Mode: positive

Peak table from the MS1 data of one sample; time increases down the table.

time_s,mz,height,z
333,711.195,4.3e1,-
333,186.958,4.2e1,-
333,671.197,2.8e1,-
333,641.201,1.4e1,-
333,111.987,2.5e1,-
333,771.221,2.0e1,-
333,177.055,1.5e1,-
334,801.223,5.0e1,-
334,835.262,3.3e1,-
334,715.184,2.2e1,-
336,115.962,1.3e1,-
338,145.931,1.4e1,-
339,660.199,2.6e1,-
339,115.967,1.7e1,-
339,599.304,5.4e1,1
340,159.967,1.5e1,-
340,169.980,1.4e1,-
341,771.246,2.5e1,-
341,769.201,1.2e1,-
342,186.958,3.7e1,-
342,711.193,2.1e1,-
342,405.116,2.1e1,-
344,691.224,5.3e1,-
345,114.972,1.7e1,-
346,141.960,4.8e1,-
346,579.125,2.3e1,-
346,112.018,2.0e1,-
348,213.145,4.2e1,-
348,158.001,1.8e1,-
348,110.018,1.7e1,-
348,271.193,1.5e1,-
349,111.984,2.6e1,-
349,112.015,2.5e1,-
349,143.959,1.2e1,-
349,413.040,1.4e1,-
350,580.147,2.7e1,-
350,1310.182,2.3e1,-
351,759.210,4.1e1,-
352,171.991,1.2e1,-
352,156.971,1.2e1,-
354,1310.342,1.4e1,-
354,831.219,1.9e1,-
354,115.964,1.5e1,-
354,169.977,1.4e1,-
355,141.960,4.2e1,-
355,145.932,1.5e1,-
355,1048.526,2.3e1,-
356,1468.824,2.8e1,-
357,1141.939,1.3e1,-
357,186.958,4.1e1,-
357,358.138,2.2e1,-
361,171.990,1.1e1,-
361,1048.258,1.3e1,-
361,111.519,1.1e1,-
362,141.964,3.5e1,-
362,157.999,1.7e1,-
362,211.130,1.4e1,-
362,139.988,1.9e1,-
363,171.998,1.3e1,-
363,112.956,1.2e1,-
364,776.221,1.1e1,-
364,700.188,2.8e1,1
365,1048.658,1.5e1,-
365,659.202,4.2e1,-
365,114.969,1.4e1,-
367,331.082,2.5e1,-
367,353.092,1.2e1,-
368,690.203,4.2e1,-
368,186.960,4.1e1,-
368,629.132,2.5e1,-
368,111.984,2.2e1,-
369,171.993,1.3e1,-
373,169.979,2.0e1,-
374,557.168,4.1e1,-
374,557.160,4.2e1,-
375,823.343,2.7e1,-
375,141.960,3.3e1,-
376,241.889,1.1e1,-
376,145.930,1.3e1,-
377,115.967,1.9e1,-
378,689.204,5.6e1,-
378,158.002,1.2e1,-
379,331.085,2.1e1,-
379,399.200,4.3e1,-
379,159.968,1.1e1,-
380,197.157,1.4e1,-
380,430.129,4.7e1,1
380,161.136,1.7e1,-
380,683.372,1.6e1,-
381,114.974,1.2e1,-
381,179.146,2.0e1,-
382,613.159,1.5e1,-
382,171.995,1.4e1,-
382,156.966,1.2e1,-
383,669.176,4.4e1,1
383,100.511,1.2e1,-
383,447.215,2.6e1,-
384,871.191,1.1e1,-
384,760.212,2.0e1,-
384,177.053,1.8e1,-
